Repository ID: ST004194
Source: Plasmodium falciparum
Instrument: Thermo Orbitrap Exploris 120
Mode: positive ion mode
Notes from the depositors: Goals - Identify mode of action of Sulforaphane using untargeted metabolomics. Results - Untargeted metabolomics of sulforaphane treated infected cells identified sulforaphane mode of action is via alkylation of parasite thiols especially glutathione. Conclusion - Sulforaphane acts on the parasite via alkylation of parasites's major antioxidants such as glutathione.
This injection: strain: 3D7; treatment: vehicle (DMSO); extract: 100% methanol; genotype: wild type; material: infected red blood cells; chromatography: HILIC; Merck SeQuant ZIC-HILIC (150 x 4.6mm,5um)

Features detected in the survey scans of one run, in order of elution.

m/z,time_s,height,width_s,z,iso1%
456.353,825,4.4e5,82,-,-
340.747,825,3.1e5,26,-,-
453.370,826,4.0e5,52,-,-
331.254,826,2.4e5,19,2,54
621.384,826,5.0e5,37,-,-
226.904,826,4.5e5,17,-,-
679.547,826,3.2e5,34,1,53
213.178,826,2.5e5,43,-,-
270.885,827,3.5e5,15,-,-
340.273,829,8.3e5,52,2,44
227.183,829,4.5e5,48,-,-
164.930,829,2.8e5,21,-,-
243.170,829,2.7e5,49,-,-
186.912,830,4.4e5,25,-,-
857.769,830,2.6e5,5,-,-
779.974,831,4.9e5,23,-,-
103.123,831,3.7e5,10,-,-
407.725,831,3.7e5,16,-,-
204.913,832,5.9e5,15,-,-
293.190,832,2.8e5,19,-,-
705.223,833,5.3e5,17,-,-
350.268,833,2.3e5,6,-,-
660.057,833,2.3e5,6,-,-
778.427,835,1.2e6,16,-,-
142.938,835,6.4e5,11,-,-
164.920,835,4.2e5,17,-,-
284.870,835,3.6e5,8,-,-
198.149,835,2.4e5,61,-,-
714.560,836,2.3e6,16,3,90
713.308,836,1.4e6,19,3,120
659.671,836,8.5e5,13,-,-
262.888,836,7.0e5,9,-,-
659.902,836,5.7e5,15,-,-
658.746,836,4.4e5,12,-,-
228.173,836,3.6e5,64,-,-
715.308,836,3.3e5,13,-,-
769.334,836,3.1e5,6,-,-
714.061,836,3.0e5,6,-,-
396.219,836,2.9e5,33,-,-
779.428,837,1.5e6,12,-,-
779.519,837,1.5e6,15,-,-
715.060,837,1.2e6,5,-,-
857.269,837,7.7e5,11,-,-
713.892,837,7.7e5,7,2,120
340.249,837,6.9e5,11,2,41
614.421,837,6.4e5,119,1,26
272.233,837,6.3e5,51,-,-
855.768,837,6.2e5,12,2,63
337.172,837,5.9e5,15,-,-
462.851,837,5.6e5,38,-,-
856.069,837,5.4e5,10,1,37
472.357,837,3.4e5,39,-,-
227.169,837,3.3e5,27,-,-
709.639,837,2.8e5,15,-,-
382.837,837,2.8e5,6,-,-
284.879,837,2.3e5,13,-,-
779.610,838,1.9e6,13,-,-
779.701,838,1.9e6,14,-,-
714.476,838,1.7e6,14,3,149
714.977,838,1.3e6,16,-,-
778.153,838,1.3e6,8,-,-
75.613,838,1.1e6,96,-,-
779.883,838,8.6e5,15,-,-
857.470,838,7.9e5,8,-,-
855.969,838,7.5e5,12,-,-
778.610,838,5.9e5,13,-,-
769.152,838,4.7e5,10,-,-
371.265,838,4.5e5,64,-,-
327.682,838,4.3e5,24,-,-
122.081,838,4.2e5,35,-,-
855.868,838,4.2e5,12,2,67
526.372,838,3.6e5,20,-,-
399.145,838,3.2e5,17,-,-
307.212,838,2.9e5,38,-,-
724.570,838,2.1e6,30,1,39
156.077,838,2.1e6,15,-,-
308.091,838,9.5e5,37,-,-
857.771,838,3.6e5,5,-,-
780.066,838,3.2e5,4,-,-
713.391,839,1.9e6,8,3,81
599.402,839,1.8e6,58,-,-
89.071,839,1.8e6,44,-,-
778.336,839,1.0e6,14,-,-
658.593,839,4.9e5,7,-,-
616.177,839,4.6e5,40,-,-
778.701,839,3.9e5,15,-,-
227.168,839,3.7e5,23,-,-
331.255,839,3.1e5,11,-,-
355.223,839,3.1e5,42,-,-
712.390,839,3.0e5,12,-,-
781.517,839,2.9e5,9,-,-
658.824,839,2.7e5,19,-,-
713.559,840,2.1e6,15,-,-
349.265,840,2.1e6,46,-,-
418.291,840,1.5e6,28,1,23
285.743,840,1.1e6,59,-,-
779.792,840,1.1e6,11,-,-
227.677,840,9.1e5,58,-,-
682.521,840,8.6e5,97,-,-
659.748,840,8.1e5,10,-,-
